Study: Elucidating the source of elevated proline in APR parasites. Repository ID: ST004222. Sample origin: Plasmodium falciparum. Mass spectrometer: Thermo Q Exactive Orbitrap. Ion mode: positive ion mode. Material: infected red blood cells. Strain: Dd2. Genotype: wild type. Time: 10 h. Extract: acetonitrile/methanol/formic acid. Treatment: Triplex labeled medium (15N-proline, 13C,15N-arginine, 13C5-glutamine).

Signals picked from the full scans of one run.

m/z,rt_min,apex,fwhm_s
176.056,4.50,3.5e5,6
220.082,4.50,3.3e5,11
214.125,4.50,2.9e5,1
339.290,4.51,2.4e5,9
298.347,4.51,2.0e5,5
214.057,4.51,2.6e5,5
603.536,4.52,9.4e5,9
332.332,4.52,7.3e5,4
214.101,4.52,2.4e5,2
77.038,4.52,8.0e5,21
671.178,4.52,2.1e5,22
144.938,4.53,3.2e5,10
214.173,4.53,2.9e5,11
89.507,4.53,8.1e5,2
110.522,4.53,4.4e5,6
109.023,4.53,3.4e5,6
99.512,4.53,3.1e5,2
97.515,4.53,2.6e5,6
99.014,4.53,2.5e5,3
163.991,4.54,2.7e5,6
304.300,4.54,5.3e5,5
575.505,4.54,3.7e5,9
214.008,4.54,2.8e5,9
313.274,4.54,4.6e5,7
123.092,4.55,3.1e5,30
187.225,4.56,3.8e5,5
368.426,4.57,1.0e6,7
377.146,4.57,5.1e5,11
185.965,4.57,2.8e5,68
214.123,4.58,2.4e5,2
319.162,4.58,7.4e5,5
119.069,4.58,3.6e5,28
340.394,4.58,2.1e5,6
258.280,4.58,2.1e5,6
655.317,4.59,4.1e5,4
230.248,4.60,5.8e5,8
262.181,4.60,4.9e5,6
214.101,4.60,2.4e5,9
430.390,4.62,8.8e5,7
97.029,4.63,2.1e5,16
402.359,4.63,6.1e5,8
214.007,4.63,2.6e5,2
214.056,4.64,2.3e5,3
89.507,4.65,3.0e5,2
144.938,4.65,2.4e5,3
177.051,4.66,1.1e6,8
136.112,4.66,2.7e5,5
239.149,4.66,9.3e5,14
159.040,4.66,5.2e5,4
146.981,4.66,1.3e6,19
116.034,4.67,3.2e5,9
88.039,4.68,4.4e5,8
214.124,4.68,2.6e5,3
137.040,4.68,2.2e5,2
261.131,4.68,2.0e5,12
137.028,4.69,4.0e5,1
144.938,4.69,2.8e5,1
137.062,4.69,2.8e5,1
214.055,4.69,2.4e5,1
597.205,4.70,2.8e5,6
214.082,4.70,2.5e5,3
137.030,4.70,3.3e5,1
137.063,4.71,4.7e5,2
137.005,4.71,3.9e5,8
144.938,4.71,2.5e5,3
596.201,4.72,7.8e5,5
137.041,4.72,3.8e5,3
304.155,4.73,5.7e5,10
230.140,4.73,2.2e5,43
214.057,4.73,2.1e5,2
369.385,4.74,2.0e5,5
89.507,4.74,4.0e5,2
501.055,4.74,2.9e5,18
214.125,4.74,2.3e5,2
122.097,4.75,7.5e5,8
138.043,4.75,8.5e5,8
165.114,4.75,3.4e5,13
142.123,4.75,3.3e5,11
227.151,4.75,2.1e5,6
146.981,4.76,1.3e6,4
462.351,4.76,2.3e5,2
713.068,4.76,2.3e5,10
137.030,4.78,4.8e5,1
137.064,4.78,4.7e5,2
80.948,4.78,4.2e5,46
103.956,4.78,3.1e5,40
121.966,4.78,3.1e5,43
137.041,4.79,3.1e5,3
110.522,4.79,2.6e5,2
713.512,4.79,2.5e5,3
137.028,4.80,3.8e5,2
89.507,4.80,3.3e5,2
341.306,4.80,1.0e6,3
348.771,4.80,2.4e5,2
282.280,4.81,6.4e5,3
308.295,4.81,6.1e5,3
649.520,4.81,6.0e5,3
338.278,4.81,3.4e5,4
585.489,4.81,2.4e5,2
335.763,4.81,2.4e5,1
565.512,4.81,2.0e5,3
696.534,4.81,1.9e5,2
547.473,4.81,3.9e5,4
670.519,4.81,2.7e5,2
156.066,4.81,2.3e5,2
747.518,4.82,1.2e6,4
771.517,4.82,7.5e5,5
361.274,4.82,4.8e5,4
653.494,4.82,3.9e5,2
657.525,4.82,3.9e5,2
150.882,4.82,3.0e5,5
491.278,4.82,2.9e5,2
473.268,4.82,2.9e5,2
619.566,4.82,2.7e5,3
441.241,4.82,2.6e5,2
175.016,4.82,2.6e5,2
311.259,4.82,2.6e5,3
449.267,4.82,2.5e5,2
595.474,4.82,2.2e5,3
611.505,4.82,2.2e5,3
647.459,4.82,2.1e5,2
647.505,4.82,2.0e5,3
766.560,4.82,1.2e6,5
587.505,4.82,1.2e6,4
629.493,4.82,9.9e5,3
173.021,4.82,9.4e5,2
764.545,4.82,8.3e5,5
773.534,4.82,8.2e5,4
98.984,4.82,7.7e5,2
493.294,4.82,5.7e5,3
561.489,4.82,4.9e5,5
613.520,4.82,4.5e5,4
617.551,4.82,4.4e5,4
310.311,4.82,4.0e5,5
571.473,4.82,3.5e5,4
792.576,4.82,3.5e5,4
155.011,4.82,3.4e5,3
621.489,4.82,3.2e5,5
762.529,4.82,3.1e5,4
144.378,4.82,2.9e5,5
639.535,4.82,2.4e5,4
395.270,4.82,2.4e5,3
387.290,4.82,2.1e5,4
692.523,4.82,2.0e5,6
146.981,4.83,1.4e6,6
775.550,4.83,1.1e6,5
475.283,4.83,7.1e5,3
655.508,4.83,7.0e5,2
335.259,4.83,6.4e5,4
551.505,4.83,5.5e5,3
745.502,4.83,5.0e5,2
615.536,4.83,4.5e5,3
790.561,4.83,4.0e5,3
419.256,4.83,3.5e5,3
769.502,4.83,3.2e5,5
417.241,4.83,2.7e5,2
344.229,4.83,2.7e5,2
228.069,4.83,3.0e5,95
104.107,4.84,3.7e5,4
110.522,4.84,3.6e5,3
144.938,4.84,3.2e5,7
214.058,4.84,2.4e5,2
493.390,4.85,4.6e5,5
134.045,4.85,6.4e5,5
495.406,4.85,2.7e5,5
214.123,4.85,2.4e5,2
89.507,4.86,5.8e5,5
668.149,4.86,4.2e5,6
657.205,4.87,3.3e5,8
187.060,4.87,2.7e5,5
77.038,4.87,8.2e5,2
214.056,4.87,3.0e5,2
655.155,4.87,3.1e5,7
214.099,4.87,2.8e5,7
89.507,4.88,6.7e5,2
633.176,4.88,4.1e5,9
223.082,4.88,2.9e5,5
214.010,4.88,2.8e5,6
99.014,4.88,2.5e5,4
74.352,4.88,2.0e5,5
214.124,4.89,3.3e5,2
214.171,4.89,3.0e5,6
170.027,4.89,2.4e5,156
632.172,4.90,9.7e5,8
654.152,4.90,8.0e5,7
615.186,4.90,6.9e5,8
667.141,4.90,4.2e5,6
667.185,4.90,3.2e5,6
520.170,4.90,2.5e5,5
467.374,4.90,4.4e5,4
214.055,4.90,3.4e5,1
459.130,4.90,2.8e5,5
77.999,4.90,2.5e5,2
141.959,4.91,1.5e6,2
111.020,4.91,1.1e6,2
110.522,4.91,7.2e5,2
112.018,4.91,5.1e5,1
99.014,4.91,4.2e5,1
109.023,4.91,4.0e5,3
205.018,4.91,4.0e5,2
163.991,4.91,3.9e5,1
318.887,4.91,3.9e5,1
214.172,4.91,3.6e5,5
131.975,4.91,3.5e5,2
97.515,4.91,3.5e5,2
149.941,4.91,3.2e5,3
214.127,4.91,2.7e5,2
141.984,4.91,2.6e5,2
108.518,4.91,2.2e5,2
98.014,4.91,2.2e5,2
214.079,4.91,2.7e5,49
215.089,4.91,2.3e5,7
99.512,4.91,2.3e5,2
308.858,4.91,2.2e5,2
685.177,4.91,2.1e5,6
631.164,4.91,3.2e5,6
268.105,4.92,1.0e6,6
214.123,4.92,3.7e5,2
666.134,4.92,2.4e5,8
139.988,4.92,6.4e5,2
133.927,4.92,2.7e5,3
97.969,4.92,2.0e5,2
466.176,4.93,2.6e5,4
697.213,4.93,7.6e5,22
449.150,4.93,4.5e5,4
214.058,4.94,3.9e5,1
89.507,4.94,1.1e6,1
308.858,4.94,2.3e5,2
214.008,4.95,3.7e5,6
119.069,4.95,3.8e5,27
110.522,4.95,7.5e5,2
109.023,4.95,5.7e5,2
112.018,4.95,4.2e5,2
97.515,4.95,3.5e5,2
99.512,4.95,3.4e5,1
163.991,4.95,3.4e5,2
141.984,4.95,3.2e5,2
214.055,4.96,3.5e5,1
217.089,4.96,2.7e5,38
212.075,4.97,3.5e5,70
77.038,4.98,1.0e6,11
160.023,4.98,6.7e5,57
159.031,4.99,9.3e5,56
142.997,5.01,2.7e5,37
263.074,5.01,8.4e5,10
138.996,5.02,1.4e6,2
139.988,5.02,1.1e6,1
328.916,5.02,6.3e5,1
287.889,5.02,6.1e5,1
305.900,5.02,5.8e5,1
205.018,5.02,5.6e5,1
163.991,5.02,4.2e5,1
223.989,5.02,4.0e5,27
180.990,5.02,3.2e5,2
183.989,5.02,2.5e5,7
214.059,5.03,3.0e5,2
88.076,5.03,2.7e5,207
83.060,5.05,9.4e5,98
283.176,5.05,6.6e5,16
196.010,5.05,5.9e5,19
142.004,5.06,3.6e5,22
300.202,5.06,3.4e5,24
650.138,5.06,5.3e5,31
214.101,5.07,3.0e5,2
196.048,5.07,2.9e5,5
181.989,5.07,2.3e5,4
184.986,5.07,6.6e5,5
109.023,5.07,6.1e5,4
318.887,5.07,6.0e5,6
141.984,5.07,3.6e5,6
214.173,5.08,3.8e5,1
214.101,5.09,3.4e5,11
77.038,5.10,1.0e6,3
180.088,5.10,2.2e5,6
111.020,5.10,1.5e6,2
89.507,5.10,1.3e6,5
159.970,5.10,1.2e6,6
110.522,5.10,8.6e5,5
287.889,5.10,7.4e5,2
328.916,5.10,6.4e5,2
305.900,5.10,5.9e5,4
99.014,5.10,4.5e5,4
97.515,5.10,4.3e5,2
131.975,5.10,3.9e5,5
109.522,5.10,3.2e5,6
97.969,5.10,3.0e5,6
77.999,5.10,3.0e5,4
295.871,5.10,2.8e5,3
98.014,5.10,2.5e5,2
186.981,5.10,2.4e5,6
205.928,5.10,2.4e5,6
144.938,5.10,2.1e5,7
108.518,5.10,2.0e5,2
264.873,5.10,1.9e5,3
217.992,5.11,2.3e5,14
214.009,5.14,3.7e5,5
123.056,5.14,2.1e5,24
651.146,5.16,6.5e5,26
214.121,5.16,2.7e5,5
287.889,5.17,5.5e5,1
328.916,5.17,5.1e5,1
110.522,5.17,3.4e5,2
163.991,5.17,2.6e5,1
77.038,5.20,1.0e6,2
214.007,5.20,3.5e5,1
339.290,5.20,8.5e5,4
146.981,5.21,1.2e6,10
99.014,5.21,2.0e5,2
744.555,5.22,3.4e5,4
77.038,5.22,9.4e5,2
214.124,5.22,3.5e5,9
184.986,5.23,3.8e5,12
758.570,5.23,2.0e5,3
214.056,5.24,3.5e5,6
89.507,5.24,4.2e5,2
494.813,5.24,2.3e5,3
471.797,5.24,2.2e5,2
718.539,5.25,7.0e5,4
214.124,5.25,3.3e5,5
495.309,5.25,6.4e5,4
535.302,5.25,2.1e5,4
111.020,5.26,1.1e6,6
341.306,5.26,5.5e5,4
513.320,5.26,4.4e5,4
112.018,5.26,3.4e5,6
109.023,5.26,2.8e5,6
97.514,5.26,2.2e5,5
109.522,5.26,2.1e5,3
113.964,5.26,1.5e6,3
138.996,5.26,8.5e5,8
139.988,5.26,8.1e5,6
287.889,5.26,4.9e5,3
89.507,5.26,4.8e5,6
305.900,5.26,4.7e5,3
328.916,5.26,4.6e5,3
110.522,5.26,3.8e5,5
205.018,5.26,2.7e5,3
163.991,5.26,2.6e5,3
550.630,5.26,2.1e5,6
477.298,5.27,3.1e5,5
214.101,5.29,3.3e5,7
215.089,5.29,2.1e5,3
214.058,5.29,2.9e5,1
214.126,5.29,2.2e5,1
214.008,5.30,3.4e5,3
225.096,5.30,1.9e5,5
141.959,5.31,1.3e6,3
77.038,5.31,9.0e5,5
214.056,5.31,3.2e5,5
614.183,5.32,1.6e6,19
494.813,5.32,2.1e5,2
776.560,5.32,9.4e5,4
774.544,5.32,6.1e5,4
684.165,5.32,4.5e5,16
657.205,5.32,3.1e5,18
155.054,5.33,3.0e5,7
138.055,5.33,2.1e5,9
619.187,5.33,3.7e5,18
778.575,5.34,7.4e5,4
780.591,5.34,5.5e5,4
110.522,5.35,2.0e5,3
748.529,5.36,1.3e6,3
779.579,5.36,3.5e5,5
484.283,5.36,2.7e5,4
83.616,5.36,2.7e5,4
738.544,5.36,2.3e5,4
312.363,5.36,2.1e5,5
205.069,5.36,5.9e5,13
327.202,5.36,2.0e5,11
344.229,5.37,3.8e5,9
244.080,5.38,1.2e6,11
141.959,5.38,1.0e6,5
790.539,5.38,3.1e5,4
214.054,5.38,2.2e5,4
792.555,5.38,4.1e5,5
214.173,5.38,2.7e5,4
722.513,5.39,3.5e5,4
85.393,5.39,2.2e5,2
627.536,5.39,3.2e5,5
77.038,5.40,7.7e5,6
136.062,5.40,6.1e5,6
794.570,5.40,3.7e5,4
214.007,5.40,2.8e5,3
730.575,5.40,2.0e5,4
85.170,5.41,2.8e5,5
124.087,5.41,1.4e6,23
110.020,5.41,1.3e6,1
754.538,5.41,5.1e5,4
728.560,5.41,3.8e5,5
763.510,5.41,2.0e5,5
214.125,5.42,2.3e5,1
762.507,5.43,4.3e5,5
625.520,5.43,3.8e5,5
770.566,5.43,9.4e5,6
726.540,5.43,6.0e5,7
327.382,5.43,4.4e5,7
82.279,5.43,4.0e5,2
599.504,5.43,3.8e5,6
388.394,5.43,3.7e5,6
752.523,5.43,3.6e5,4
